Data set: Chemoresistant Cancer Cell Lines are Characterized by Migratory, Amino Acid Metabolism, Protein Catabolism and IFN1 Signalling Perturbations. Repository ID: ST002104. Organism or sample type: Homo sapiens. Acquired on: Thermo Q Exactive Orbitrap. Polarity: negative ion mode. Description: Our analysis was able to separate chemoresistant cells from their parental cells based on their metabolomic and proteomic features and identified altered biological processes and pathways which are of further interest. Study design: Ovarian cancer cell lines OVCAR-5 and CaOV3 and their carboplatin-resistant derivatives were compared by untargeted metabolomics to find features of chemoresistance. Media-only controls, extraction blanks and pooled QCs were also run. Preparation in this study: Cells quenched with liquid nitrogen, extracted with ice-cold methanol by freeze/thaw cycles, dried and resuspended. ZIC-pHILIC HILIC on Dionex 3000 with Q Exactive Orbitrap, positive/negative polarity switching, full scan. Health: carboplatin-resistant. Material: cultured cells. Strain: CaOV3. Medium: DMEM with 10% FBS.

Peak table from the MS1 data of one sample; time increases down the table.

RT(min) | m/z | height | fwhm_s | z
13.58 | 508.8360 | 1.8e6 | 22 | -
13.58 | 970.6875 | 1.6e6 | 47 | -
13.58 | 563.8898 | 1.6e6 | 9 | -
13.58 | 426.9239 | 1.4e6 | 11 | -
13.58 | 661.8330 | 1.1e6 | 33 | -
13.58 | 390.9842 | 9.8e5 | 18 | -
13.58 | 320.9552 | 9.0e5 | 20 | -
13.58 | 627.8642 | 8.9e5 | 12 | -
13.58 | 258.9808 | 8.4e5 | 17 | -
13.58 | 711.8445 | 7.5e5 | 16 | -
13.58 | 1182.6346 | 6.8e5 | 12 | -
13.59 | 113.0242 | 2.5e6 | 19 | -
13.59 | 139.0011 | 1.7e6 | 16 | -
13.59 | 864.7282 | 1.5e6 | 35 | -
13.59 | 437.9170 | 1.3e6 | 20 | -
13.59 | 412.9660 | 1.2e6 | 16 | -
13.59 | 580.9303 | 1.0e6 | 20 | -
13.59 | 558.9488 | 9.2e5 | 17 | -
13.59 | 552.8991 | 9.0e5 | 15 | -
13.59 | 167.0208 | 8.1e5 | 12 | -
13.59 | 647.8734 | 6.9e5 | 19 | -
13.59 | 274.9258 | 6.2e5 | 34 | -
13.59 | 636.8840 | 6.2e5 | 6 | -
13.61 | 652.7893 | 3.3e6 | 24 | -
13.61 | 496.9483 | 2.1e6 | 18 | -
13.61 | 285.0201 | 1.2e6 | 18 | -
13.61 | 616.8723 | 9.2e5 | 18 | -
13.61 | 875.7337 | 8.8e5 | 5 | -
13.61 | 658.8634 | 7.5e5 | 13 | -
13.61 | 558.3424 | 6.7e5 | 18 | -
13.61 | 585.8717 | 6.7e5 | 13 | -
13.61 | 972.6814 | 6.5e5 | 12 | -
13.61 | 937.7306 | 5.7e5 | 7 | -
13.62 | 758.7747 | 2.5e6 | 34 | -
13.62 | 119.0347 | 1.3e6 | 24 | -
13.62 | 605.8813 | 7.4e5 | 13 | -
13.62 | 518.9297 | 6.4e5 | 16 | -
13.64 | 928.7159 | 1.2e6 | 5 | -
13.64 | 322.9346 | 6.2e5 | 15 | -
13.64 | 128.0352 | 5.8e5 | 22 | -
13.65 | 468.9172 | 9.8e5 | 17 | -
13.65 | 966.7611 | 9.4e5 | 26 | -
13.65 | 909.7093 | 7.7e5 | 44 | -
13.65 | 767.7986 | 6.7e5 | 14 | -
13.67 | 107.9339 | 2.0e6 | 89 | -
13.67 | 352.0622 | 1.1e6 | 14 | -
13.67 | 294.9375 | 8.4e5 | 30 | -
13.67 | 315.4011 | 6.5e5 | 29 | -
13.68 | 746.0578 | 7.4e5 | 14 | -
13.70 | 652.8145 | 1.9e6 | 7 | -
13.70 | 724.0758 | 1.8e6 | 16 | -
13.70 | 314.0229 | 1.1e6 | 15 | -
13.70 | 893.7691 | 1.1e6 | 12 | -
13.70 | 232.0199 | 9.7e5 | 11 | -
13.70 | 432.8700 | 9.4e5 | 44 | -
13.70 | 524.4202 | 8.9e5 | 14 | -
13.70 | 323.9052 | 6.5e5 | 6 | -
13.71 | 330.0802 | 4.1e6 | 15 | -
13.71 | 684.0835 | 1.9e6 | 16 | -
13.71 | 87.0085 | 1.6e6 | 13 | -
13.71 | 838.0565 | 1.3e6 | 4 | -
13.71 | 679.4279 | 1.1e6 | 12 | -
13.71 | 695.3071 | 8.0e5 | 42 | -
13.71 | 460.4479 | 7.9e5 | 15 | -
13.71 | 686.7816 | 7.5e5 | 10 | -
13.71 | 385.6952 | 7.1e5 | 8 | -
13.71 | 721.4182 | 7.0e5 | 13 | -
13.71 | 668.4368 | 6.8e5 | 6 | -
13.71 | 669.9559 | 6.6e5 | 8 | -
13.71 | 100.0402 | 5.8e5 | 7 | -
13.73 | 662.1013 | 3.0e6 | 15 | -
13.73 | 467.4983 | 1.5e6 | 14 | -
13.73 | 220.0824 | 9.0e5 | 15 | -
13.73 | 374.0439 | 8.8e5 | 16 | -
13.73 | 831.7680 | 8.2e5 | 11 | -
13.73 | 436.0441 | 7.9e5 | 12 | -
13.73 | 542.0083 | 7.4e5 | 15 | -
13.73 | 429.4467 | 7.3e5 | 14 | -
13.73 | 615.4534 | 7.2e5 | 15 | -
13.73 | 206.9394 | 6.7e5 | 5 | -
13.73 | 520.0261 | 6.4e5 | 9 | -
13.74 | 489.4804 | 1.1e6 | 19 | -
13.74 | 334.9185 | 1.0e6 | 5 | -
13.74 | 622.3153 | 9.9e5 | 12 | -
13.74 | 584.4532 | 9.2e5 | 11 | -
13.74 | 398.0045 | 7.7e5 | 11 | -
13.74 | 292.0416 | 7.3e5 | 10 | -
13.74 | 551.4789 | 6.9e5 | 10 | -
13.74 | 562.0349 | 5.9e5 | 12 | -
13.74 | 1089.6358 | 5.8e5 | 7 | -
13.76 | 520.4807 | 1.3e6 | 15 | -
13.76 | 458.0264 | 1.1e6 | 12 | -
13.76 | 121.0405 | 8.1e5 | 18 | -
13.76 | 513.3283 | 6.6e5 | 4 | -
13.76 | 608.8505 | 5.7e5 | 10 | -
13.77 | 730.7834 | 1.1e6 | 17 | -
13.77 | 542.4623 | 9.8e5 | 17 | -
13.77 | 663.1040 | 8.7e5 | 15 | -
13.79 | 478.4890 | 2.0e6 | 15 | -
13.79 | 116.9343 | 9.6e5 | 35 | -
13.79 | 425.5074 | 7.1e5 | 15 | -
13.79 | 737.2984 | 6.3e5 | 8 | -
13.79 | 625.9912 | 5.9e5 | 10 | -
13.80 | 340.0775 | 1.6e6 | 14 | -
13.80 | 198.8647 | 1.1e6 | 29 | -
13.80 | 719.9697 | 9.0e5 | 15 | -
13.80 | 303.7650 | 8.4e5 | 5 | -
13.80 | 741.9515 | 7.5e5 | 13 | -
13.80 | 480.8525 | 7.1e5 | 9 | -
13.80 | 507.4378 | 7.0e5 | 8 | -
13.80 | 140.9838 | 5.9e5 | 17 | -
13.82 | 171.0061 | 3.3e6 | 13 | -
13.82 | 446.0419 | 2.9e6 | 13 | -
13.82 | 192.9880 | 1.9e6 | 12 | -
13.82 | 114.9360 | 1.9e6 | 71 | -
13.82 | 635.9890 | 1.4e6 | 10 | -
13.82 | 362.0593 | 1.3e6 | 9 | -
13.82 | 509.4887 | 9.8e5 | 14 | -
13.82 | 573.9881 | 9.8e5 | 15 | -
13.82 | 1165.8090 | 9.1e5 | 9 | -
13.82 | 592.0238 | 8.9e5 | 14 | -
13.82 | 719.0939 | 6.6e5 | 10 | -
13.82 | 205.8667 | 6.6e5 | 52 | -
13.83 | 194.8683 | 4.5e6 | 137 | -
13.83 | 196.8666 | 3.5e6 | 154 | -
13.83 | 552.0065 | 1.9e6 | 12 | -
13.83 | 402.0773 | 1.8e6 | 13 | -
13.83 | 657.9696 | 1.2e6 | 14 | -
13.83 | 975.8618 | 9.7e5 | 13 | -
13.83 | 847.9162 | 9.1e5 | 11 | -
13.83 | 320.9340 | 7.9e5 | 11 | -
13.83 | 436.4982 | 7.6e5 | 16 | -
13.83 | 276.9705 | 7.6e5 | 14 | -
13.83 | 708.3691 | 7.5e5 | 12 | -
13.83 | 152.9957 | 6.4e5 | 9 | -
13.85 | 530.0242 | 2.1e6 | 13 | -
13.85 | 424.0594 | 2.0e6 | 15 | -
13.85 | 531.4713 | 1.1e6 | 18 | -
13.85 | 256.0952 | 1.1e6 | 10 | -
13.85 | 614.0063 | 1.1e6 | 11 | -
13.85 | 214.9702 | 1.1e6 | 14 | -
13.85 | 168.9614 | 8.7e5 | 28 | -
13.85 | 468.0242 | 7.4e5 | 10 | -
13.85 | 207.0038 | 7.0e5 | 6 | -
13.85 | 763.9337 | 7.0e5 | 15 | -
13.85 | 197.0219 | 6.5e5 | 12 | -
13.85 | 269.9274 | 5.8e5 | 15 | -
13.87 | 105.9357 | 4.3e6 | 88 | -
13.87 | 508.0423 | 1.4e6 | 13 | -
13.87 | 787.8065 | 1.1e6 | 16 | -
13.87 | 168.9728 | 8.6e5 | 103 | -
13.87 | 841.4453 | 8.3e5 | 8 | -
13.87 | 679.9525 | 7.9e5 | 8 | -
13.88 | 330.9997 | 9.1e5 | 10 | -
13.88 | 704.1052 | 8.4e5 | 9 | -
13.88 | 873.3803 | 7.7e5 | 8 | -
13.88 | 825.9328 | 7.5e5 | 5 | -
13.88 | 961.6863 | 7.0e5 | 4 | -
13.88 | 474.8606 | 7.0e5 | 9 | -
13.88 | 792.7445 | 6.8e5 | 13 | -
13.88 | 454.9740 | 6.1e5 | 8 | -
13.90 | 203.0535 | 1.9e6 | 16 | -
13.90 | 273.9250 | 1.2e6 | 90 | -
13.90 | 319.0990 | 1.2e6 | 12 | -
13.90 | 208.9539 | 8.9e5 | 93 | -
13.90 | 611.8271 | 7.9e5 | 6 | -
13.90 | 228.9679 | 5.8e5 | 5 | -
13.90 | 392.9995 | 5.7e5 | 13 | -
13.91 | 809.7885 | 1.5e6 | 7 | -
13.91 | 334.9183 | 1.0e6 | 11 | -
13.93 | 451.8768 | 2.0e6 | 32 | -
13.93 | 493.8680 | 1.9e6 | 46 | -
13.93 | 243.0458 | 1.6e6 | 15 | -
13.93 | 414.9819 | 8.4e5 | 13 | -
13.93 | 203.8685 | 7.6e5 | 11 | -
13.93 | 379.3874 | 7.2e5 | 9 | -
13.93 | 767.7991 | 6.4e5 | 6 | -
13.94 | 904.7651 | 1.5e6 | 6 | -
13.94 | 516.3515 | 9.1e5 | 36 | -
13.94 | 675.2925 | 6.2e5 | 6 | -
13.96 | 165.0402 | 2.7e6 | 13 | -
13.96 | 822.7511 | 2.6e6 | 26 | -
13.96 | 580.3153 | 2.1e6 | 26 | -
13.96 | 724.7711 | 1.3e6 | 17 | -
13.96 | 695.3065 | 1.1e6 | 29 | -
13.96 | 913.7796 | 1.0e6 | 24 | -
13.96 | 919.6964 | 8.4e5 | 52 | -
13.96 | 91.6355 | 7.7e5 | 33 | -
13.97 | 557.8408 | 4.8e6 | 37 | -
13.97 | 432.3698 | 1.4e6 | 33 | -
13.97 | 560.8164 | 1.2e6 | 34 | -
13.97 | 454.3516 | 1.1e6 | 30 | -
13.97 | 836.7457 | 9.9e5 | 14 | -
13.97 | 156.9548 | 7.2e5 | 27 | -
13.97 | 463.3704 | 7.2e5 | 13 | -
13.97 | 358.9081 | 6.1e5 | 16 | -
13.99 | 309.0176 | 1.3e6 | 19 | -
13.99 | 944.0193 | 9.9e5 | 11 | -
13.99 | 716.1317 | 9.3e5 | 11 | -
13.99 | 774.7485 | 7.7e5 | 11 | -
14.00 | 789.7800 | 2.0e6 | 28 | -
14.00 | 895.7434 | 1.2e6 | 20 | -
14.00 | 773.4326 | 9.1e5 | 14 | -
14.00 | 935.7606 | 8.6e5 | 39 | -
14.00 | 547.3535 | 6.5e5 | 6 | -
14.00 | 139.9940 | 5.8e5 | 23 | -
14.02 | 652.8200 | 4.1e6 | 7 | -
14.02 | 798.7955 | 2.2e6 | 17 | -
14.02 | 702.7907 | 1.4e6 | 27 | -
14.02 | 380.8898 | 7.6e5 | 55 | -
14.02 | 274.9258 | 7.2e5 | 24 | -
14.02 | 717.7853 | 6.6e5 | 6 | -
14.02 | 189.8644 | 6.2e5 | 31 | -
14.02 | 367.1053 | 5.9e5 | 5 | -
14.03 | 756.8051 | 1.6e6 | 28 | -
14.03 | 746.7532 | 1.4e6 | 23 | -
14.03 | 185.9711 | 1.2e6 | 101 | -
14.03 | 745.8160 | 9.9e5 | 21 | -
14.03 | 701.4758 | 8.4e5 | 11 | -
14.03 | 329.0962 | 7.8e5 | 8 | -
14.03 | 402.3715 | 7.4e5 | 7 | -
14.03 | 856.2237 | 6.7e5 | 7 | -
14.05 | 719.7626 | 1.6e6 | 37 | -
14.05 | 862.7722 | 1.5e6 | 5 | -
14.05 | 752.7653 | 1.4e6 | 12 | -
14.05 | 729.4696 | 1.1e6 | 15 | -
14.05 | 653.3154 | 1.1e6 | 25 | -
14.05 | 1037.1555 | 6.7e5 | 7 | -
14.05 | 731.1172 | 6.2e5 | 8 | -
14.06 | 780.7593 | 3.2e6 | 32 | -
14.06 | 307.1145 | 2.6e6 | 13 | -
14.06 | 710.1150 | 1.6e6 | 17 | -
14.06 | 898.2094 | 1.1e6 | 26 | -
14.08 | 610.8229 | 4.6e6 | 31 | -
14.08 | 652.8120 | 3.5e6 | 31 | -
14.08 | 202.9524 | 1.4e6 | 53 | -
14.08 | 860.0454 | 1.4e6 | 23 | -
14.08 | 840.7885 | 1.2e6 | 14 | -
14.08 | 337.3965 | 1.1e6 | 20 | -
14.08 | 871.7930 | 1.1e6 | 36 | -
14.08 | 801.2706 | 9.6e5 | 12 | -
14.08 | 754.4146 | 8.8e5 | 9 | -
14.08 | 485.3516 | 8.3e5 | 35 | -
14.08 | 451.3286 | 7.0e5 | 22 | -
14.08 | 228.9689 | 6.6e5 | 14 | -
14.08 | 808.7566 | 6.2e5 | 6 | -
14.09 | 420.8780 | 4.9e6 | 42 | -
14.09 | 495.8409 | 4.3e6 | 29 | -
14.09 | 228.9549 | 4.0e6 | 139 | -
14.09 | 897.7045 | 3.7e6 | 26 | -
14.09 | 524.8678 | 3.2e6 | 92 | -
14.09 | 672.8232 | 2.6e6 | 21 | -
14.09 | 725.8051 | 2.0e6 | 18 | -
14.09 | 826.7281 | 1.9e6 | 34 | -
14.09 | 527.3379 | 1.5e6 | 28 | -
14.09 | 146.9795 | 1.4e6 | 8 | -
14.09 | 633.2983 | 1.4e6 | 24 | -
14.09 | 611.3254 | 1.3e6 | 17 | -
14.09 | 767.7978 | 1.2e6 | 12 | -
14.09 | 915.7538 | 1.1e6 | 15 | -
14.09 | 884.7513 | 1.1e6 | 25 | -
14.09 | 123.9708 | 9.0e5 | 98 | -
14.09 | 577.8508 | 7.4e5 | 8 | -
14.09 | 761.2515 | 7.4e5 | 11 | -
14.09 | 642.3247 | 7.4e5 | 32 | -
14.09 | 823.2503 | 6.8e5 | 6 | -
14.09 | 694.1493 | 5.8e5 | 5 | -
14.11 | 250.9395 | 4.1e6 | 101 | -
14.11 | 736.7964 | 3.5e6 | 36 | -
14.11 | 295.4050 | 3.4e6 | 46 | -
14.11 | 599.8320 | 3.2e6 | 39 | -
14.11 | 716.7877 | 2.9e6 | 36 | -
14.11 | 754.0807 | 2.1e6 | 16 | -
14.11 | 732.0932 | 2.1e6 | 20 | -
14.11 | 409.8859 | 2.0e6 | 31 | -
14.11 | 842.7598 | 1.9e6 | 16 | -
14.11 | 838.0580 | 1.7e6 | 23 | -
14.11 | 390.3784 | 1.7e6 | 28 | 2
14.11 | 882.7781 | 1.6e6 | 28 | -
14.11 | 167.9606 | 1.5e6 | 101 | -
14.11 | 817.3981 | 1.2e6 | 18 | -
14.11 | 496.3427 | 1.1e6 | 12 | -
14.11 | 131.0348 | 1.0e6 | 10 | -
14.11 | 474.3603 | 1.0e6 | 24 | 2
14.11 | 661.8337 | 1.0e6 | 35 | -
14.11 | 738.4465 | 8.8e5 | 7 | -
14.11 | 829.7979 | 8.2e5 | 12 | -
14.11 | 695.8052 | 8.2e5 | 5 | -
14.12 | 643.7963 | 4.1e6 | 28 | -
14.12 | 442.8610 | 3.0e6 | 50 | -
14.12 | 800.7699 | 2.6e6 | 23 | -
14.12 | 811.7602 | 2.4e6 | 21 | -
14.12 | 124.0014 | 2.2e6 | 95 | -
14.12 | 820.7785 | 1.8e6 | 28 | -
14.12 | 730.7844 | 1.6e6 | 26 | -
14.12 | 851.7793 | 1.5e6 | 19 | -
14.12 | 919.6979 | 1.1e6 | 18 | -
14.12 | 680.8084 | 1.0e6 | 5 | -
14.12 | 558.3418 | 1.0e6 | 29 | -
14.12 | 315.4011 | 9.8e5 | 22 | -
14.12 | 103.4126 | 7.8e5 | 49 | -
14.12 | 692.8318 | 7.6e5 | 14 | -
14.12 | 112.7441 | 5.7e5 | 11 | -
14.14 | 613.7986 | 4.6e6 | 79 | 1
14.14 | 760.7509 | 3.4e6 | 18 | -
14.14 | 246.9423 | 2.9e6 | 118 | -
14.14 | 613.2971 | 2.5e6 | 34 | -
14.14 | 485.8530 | 2.4e6 | 55 | -
14.14 | 813.7329 | 2.1e6 | 24 | -
14.14 | 714.8145 | 2.1e6 | 21 | -
14.14 | 666.2795 | 2.0e6 | 33 | 2
14.14 | 256.9264 | 2.0e6 | 70 | -
14.14 | 145.9785 | 1.8e6 | 48 | -
14.14 | 792.2436 | 1.5e6 | 38 | -
14.14 | 873.3776 | 1.3e6 | 14 | -
14.14 | 926.7443 | 1.2e6 | 6 | -
14.14 | 569.3337 | 1.1e6 | 40 | -
14.14 | 538.3337 | 8.5e5 | 32 | -
14.14 | 379.3870 | 8.2e5 | 10 | -
14.14 | 697.1049 | 6.9e5 | 9 | -
14.14 | 708.2714 | 6.1e5 | 12 | -
14.15 | 749.7599 | 4.0e6 | 24 | -
14.15 | 325.9036 | 3.6e6 | 41 | -
14.15 | 877.7060 | 3.2e6 | 32 | -
14.15 | 190.9547 | 2.4e6 | 32 | -
14.15 | 303.9086 | 2.3e6 | 34 | -
14.15 | 906.7328 | 1.7e6 | 30 | -
14.15 | 738.1109 | 1.5e6 | 8 | -
14.15 | 972.6784 | 1.4e6 | 30 | -
14.15 | 787.8065 | 1.1e6 | 21 | -
14.15 | 909.7095 | 1.1e6 | 34 | -
14.15 | 150.9623 | 1.1e6 | 73 | -
14.15 | 188.9568 | 1.0e6 | 12 | -
14.15 | 716.1310 | 1.0e6 | 15 | -
14.15 | 432.8698 | 9.7e5 | 30 | -
14.15 | 684.3152 | 7.7e5 | 9 | -
14.17 | 694.8055 | 4.5e6 | 31 | -
14.17 | 96.9880 | 2.2e6 | 58 | -
14.17 | 864.7310 | 2.0e6 | 42 | -
14.17 | 682.1234 | 1.5e6 | 12 | -
14.17 | 703.8235 | 1.2e6 | 24 | -
14.17 | 939.7023 | 1.1e6 | 19 | -
14.17 | 602.3077 | 9.6e5 | 10 | -
14.17 | 421.3784 | 9.6e5 | 18 | -
14.18 | 674.7959 | 4.6e6 | 39 | -
14.18 | 402.8705 | 3.6e6 | 92 | -
14.18 | 683.4379 | 3.4e6 | 23 | -
14.18 | 707.7687 | 3.2e6 | 31 | -
14.18 | 747.7875 | 2.9e6 | 32 | -
14.18 | 970.6892 | 2.8e6 | 24 | -
14.18 | 855.7236 | 2.4e6 | 25 | -
14.18 | 588.8383 | 2.2e6 | 39 | -
14.18 | 789.4024 | 2.1e6 | 21 | -
14.18 | 739.2599 | 1.8e6 | 16 | 2
14.18 | 1003.6666 | 1.4e6 | 34 | -
14.18 | 704.1060 | 1.3e6 | 15 | -
14.18 | 622.3163 | 1.2e6 | 26 | 2
14.18 | 661.4494 | 1.2e6 | 8 | -
14.18 | 723.4574 | 1.2e6 | 22 | -
14.18 | 873.7618 | 1.0e6 | 17 | -
14.18 | 895.3650 | 9.3e5 | 14 | -
14.18 | 139.9940 | 7.0e5 | 9 | -
14.18 | 103.4096 | 6.0e5 | 32 | -
14.20 | 189.9425 | 3.6e6 | 122 | -
14.20 | 758.7767 | 3.5e6 | 26 | -
14.20 | 705.7958 | 3.4e6 | 28 | -
14.20 | 683.8171 | 2.8e6 | 29 | -
14.20 | 866.7158 | 2.3e6 | 17 | -
14.20 | 931.6916 | 2.3e6 | 39 | 1
14.20 | 686.2785 | 2.1e6 | 16 | -
14.20 | 727.7777 | 2.0e6 | 27 | -
14.20 | 91.6387 | 2.0e6 | 79 | -
14.20 | 560.3153 | 1.8e6 | 30 | -
14.20 | 548.8249 | 1.4e6 | 29 | -
14.20 | 845.2272 | 1.4e6 | 14 | 2
14.20 | 724.7732 | 1.3e6 | 5 | -
14.20 | 944.0181 | 1.2e6 | 6 | -
14.20 | 314.9170 | 1.0e6 | 37 | -
14.20 | 1008.7535 | 7.9e5 | 13 | -
14.20 | 867.2159 | 6.3e5 | 8 | -
14.21 | 778.7866 | 1.9e6 | 8 | -
14.21 | 94.9804 | 1.7e6 | 74 | -
14.21 | 893.7698 | 1.5e6 | 15 | -
14.21 | 357.9070 | 1.1e6 | 64 | -
14.21 | 689.4502 | 1.1e6 | 14 | -
14.21 | 619.8413 | 9.2e5 | 25 | -
14.21 | 206.9394 | 8.4e5 | 21 | -
14.21 | 608.8501 | 7.3e5 | 23 | -
14.21 | 717.2890 | 5.8e5 | 7 | -
14.23 | 663.8053 | 4.2e6 | 33 | -
14.23 | 504.8583 | 3.3e6 | 46 | -
14.23 | 833.7422 | 3.3e6 | 20 | -
14.23 | 630.8322 | 2.8e6 | 53 | -
14.23 | 719.2613 | 2.1e6 | 25 | -
14.23 | 904.7613 | 1.8e6 | 10 | -
14.23 | 853.7520 | 1.8e6 | 11 | -
14.23 | 535.8592 | 1.6e6 | 20 | -
14.23 | 161.9759 | 1.5e6 | 47 | -
14.23 | 688.1365 | 1.3e6 | 34 | -
14.23 | 875.7335 | 1.2e6 | 31 | -
